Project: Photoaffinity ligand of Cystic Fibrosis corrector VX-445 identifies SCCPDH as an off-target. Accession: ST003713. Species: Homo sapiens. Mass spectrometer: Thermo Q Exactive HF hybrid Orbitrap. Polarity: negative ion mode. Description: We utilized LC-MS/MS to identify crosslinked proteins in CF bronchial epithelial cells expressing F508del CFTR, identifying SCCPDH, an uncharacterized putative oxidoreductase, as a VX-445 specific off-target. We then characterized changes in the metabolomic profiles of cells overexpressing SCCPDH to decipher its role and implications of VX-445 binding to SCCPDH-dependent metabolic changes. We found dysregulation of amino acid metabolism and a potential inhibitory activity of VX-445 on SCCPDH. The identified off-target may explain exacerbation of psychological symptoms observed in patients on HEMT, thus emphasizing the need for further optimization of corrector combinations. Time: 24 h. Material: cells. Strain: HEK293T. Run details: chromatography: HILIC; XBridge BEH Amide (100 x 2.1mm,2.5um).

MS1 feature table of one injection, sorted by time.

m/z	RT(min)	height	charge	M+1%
1031.320	6.12	5.5e4	-	-
968.342	6.12	4.1e4	-	-
658.891	6.12	4.0e4	-	-
84.991	6.12	3.5e4	-	-
1031.855	6.12	3.1e4	-	-
218.988	6.12	2.6e4	-	-
100.933	6.12	2.1e5	-	-
793.364	6.12	1.1e5	2	77
861.352	6.12	1.1e5	-	-
793.933	6.12	8.7e4	-	-
827.859	6.12	5.6e4	-	-
1042.817	6.12	4.2e4	-	-
963.833	6.12	3.9e4	-	-
997.493	6.12	3.0e4	-	-
72.990	6.12	2.9e4	-	-
96.236	6.12	2.6e4	-	-
691.917	6.12	2.5e4	-	-
725.945	6.13	1.3e5	-	-
182.043	6.13	1.2e5	-	-
759.403	6.13	1.1e5	1	23
521.981	6.13	9.4e4	-	-
463.945	6.13	9.4e4	-	-
691.382	6.13	9.0e4	2	53
386.006	6.13	7.6e4	-	-
906.175	6.13	4.5e4	-	-
997.159	6.13	4.4e4	-	-
250.031	6.13	3.3e4	-	-
759.370	6.13	1.1e5	2	48
725.410	6.13	1.0e5	-	-
929.340	6.13	8.9e4	-	-
997.861	6.13	4.9e4	-	-
929.875	6.13	3.6e4	-	-
657.422	6.13	3.3e4	-	-
657.890	6.14	1.1e5	-	-
589.969	6.14	1.0e5	1	16
827.358	6.14	1.0e5	-	-
453.993	6.14	9.4e4	1	17
1042.508	6.14	4.4e4	-	-
997.360	6.14	8.4e4	-	-
997.327	6.14	6.8e4	-	-
1019.846	6.14	3.3e4	-	-
964.368	6.14	2.8e4	-	-
861.385	6.14	1.2e5	1	22
793.397	6.14	1.1e5	-	-
895.379	6.14	1.1e5	1	26
1042.150	6.14	7.2e4	-	-
1031.353	6.14	7.0e4	-	-
725.911	6.14	3.7e4	-	-
759.905	6.14	3.5e4	-	-
114.055	6.15	1.6e5	1	7
861.920	6.15	6.9e4	-	-
929.907	6.15	5.6e4	-	-
900.355	6.15	5.8e4	-	-
191.994	6.16	2.5e5	-	-
327.970	6.16	1.3e5	-	-
929.372	6.16	9.6e4	1	26
861.887	6.16	4.0e4	-	-
827.893	6.16	4.4e4	2	50
259.982	6.17	8.4e4	-	-
934.349	6.17	4.5e4	-	-
895.914	6.17	3.2e4	-	-
759.939	6.17	2.7e4	-	-
832.367	6.17	4.9e4	-	-
866.361	6.18	4.8e4	-	-
730.386	6.18	4.5e4	2	53
1002.336	6.18	3.4e4	-	-
968.342	6.18	4.4e4	-	-
798.908	6.18	3.0e4	-	-
696.392	6.19	3.0e4	-	-
900.890	6.19	2.8e4	-	-
866.896	6.19	2.8e4	-	-
798.373	6.19	6.1e4	-	-
1036.330	6.19	3.2e4	-	-
968.877	6.20	2.9e4	-	-
939.860	6.20	2.6e4	-	-
764.379	6.20	6.2e4	1	22
79.957	6.20	4.2e4	-	-
871.872	6.20	3.9e4	1	18
531.932	6.21	8.3e4	-	-
803.884	6.21	5.8e4	1	22
832.902	6.21	3.1e4	-	-
735.896	6.21	6.1e4	1	16
215.160	6.22	1.9e5	-	-
667.909	6.22	7.0e4	1	16
599.921	6.22	8.1e4	1	8
152.119	6.22	6.9e4	-	-
623.086	6.23	2.7e4	-	-
691.074	6.24	2.5e4	-	-
182.075	6.25	1.5e5	-	-
555.098	6.25	3.4e4	-	-
487.110	6.25	3.0e4	-	-
419.123	6.25	3.4e4	-	-
119.034	6.26	9.9e4	-	-
116.928	6.27	1.5e5	-	-
107.025	6.27	5.0e4	-	-
208.072	6.27	3.2e4	-	-
271.104	6.28	7.2e4	-	-
469.782	6.28	2.6e4	-	-
116.928	6.29	2.3e5	-	-
394.891	6.29	2.9e4	-	-
157.011	6.30	4.4e4	-	-
295.065	6.30	4.0e4	-	-
217.048	6.31	1.6e5	1	7
163.061	6.31	3.8e4	-	-
149.045	6.31	2.6e4	-	-
144.923	6.33	8.6e4	-	-
100.933	6.33	2.6e5	-	-
180.973	6.34	1.0e5	-	-
176.998	6.34	3.4e4	-	-
244.067	6.34	2.5e4	-	-
326.904	6.34	2.6e4	-	-
100.933	6.37	2.6e5	-	-
115.920	6.40	1.3e5	-	-
144.923	6.40	1.1e5	-	-
187.999	6.47	2.9e4	-	-
101.024	6.47	1.1e5	-	-
300.076	6.47	2.8e4	-	-
102.957	6.48	4.1e4	-	-
161.045	6.48	1.6e5	1	7
84.009	6.48	3.4e4	-	-
97.012	6.48	2.7e4	-	-
217.030	6.49	2.3e5	1	7
113.024	6.49	1.5e5	1	8
120.012	6.49	3.8e4	-	-
293.049	6.49	9.0e4	1	10
334.000	6.49	3.9e4	-	-
119.034	6.49	1.8e5	-	-
101.024	6.49	1.1e5	-	-
143.034	6.49	9.9e4	1	9
424.032	6.49	6.5e4	1	14
412.031	6.49	3.5e4	-	-
264.073	6.49	3.5e4	-	-
105.019	6.50	3.6e4	-	-
192.928	6.50	3.1e4	-	-
269.088	6.50	1.8e5	1	11
242.052	6.50	1.4e5	-	-
278.982	6.50	8.4e4	-	-
149.045	6.50	3.1e4	-	-
71.014	6.51	1.6e5	-	-
87.009	6.51	5.1e4	-	-
131.034	6.51	4.2e4	-	-
277.033	6.51	2.7e4	-	-
164.956	6.52	3.3e4	-	-
242.052	6.53	1.2e5	-	-
261.979	6.53	3.6e4	-	-
514.674	6.59	4.1e4	2	41
211.001	6.63	6.2e4	-	-
129.975	6.68	4.6e4	-	-
261.073	6.68	3.7e4	-	-
235.926	6.69	1.1e5	-	-
115.920	6.71	2.0e5	-	-
99.926	6.71	9.3e4	-	-
134.894	6.71	3.9e4	-	-
144.923	6.71	1.6e5	-	-
101.933	6.71	5.0e4	-	-
118.923	6.71	3.7e4	-	-
245.043	6.74	2.8e4	-	-
134.864	6.76	3.9e4	-	-
134.865	6.77	2.7e4	-	-
132.867	6.79	6.7e4	-	-
325.066	6.83	5.2e4	1	14
303.084	6.83	1.4e5	-	-
285.073	6.84	2.9e4	-	-
116.928	6.84	2.2e5	-	-
190.928	6.84	6.2e4	-	-
302.100	6.86	2.9e4	-	-
116.928	6.86	2.1e5	-	-
146.965	6.87	6.2e4	-	-
334.025	6.90	2.7e4	-	-
266.037	6.90	2.8e4	-	-
198.049	6.91	2.1e5	1	5
351.101	6.91	4.4e4	-	-
215.040	6.92	4.5e4	-	-
436.165	6.92	4.1e4	1	17
173.926	6.93	6.3e4	-	-
545.253	6.96	3.4e4	-	-
676.324	6.96	2.8e4	1	28
171.946	6.96	9.3e4	-	-
131.058	6.96	3.8e4	-	-
116.928	6.96	1.9e5	-	-
392.202	6.96	8.6e4	1	14
785.412	6.96	4.7e4	-	-
523.271	6.96	4.0e4	-	-
261.064	6.97	4.0e4	-	-
654.342	6.97	7.0e4	1	27
106.041	6.98	3.7e4	-	-
261.132	6.99	1.9e5	-	-
112.051	6.99	1.6e5	-	-
100.933	7.00	1.6e5	-	-
124.007	7.00	7.6e4	-	-
308.998	7.00	3.3e4	-	-
226.083	7.00	1.0e5	-	-
112.051	7.01	1.5e5	1	5
274.974	7.01	4.5e4	-	-
133.013	7.01	2.4e5	-	-
635.265	7.01	4.4e4	-	-
170.987	7.01	4.1e4	-	-
138.970	7.01	3.8e4	-	-
105.019	7.02	9.9e4	-	-
134.864	7.02	4.5e4	-	-
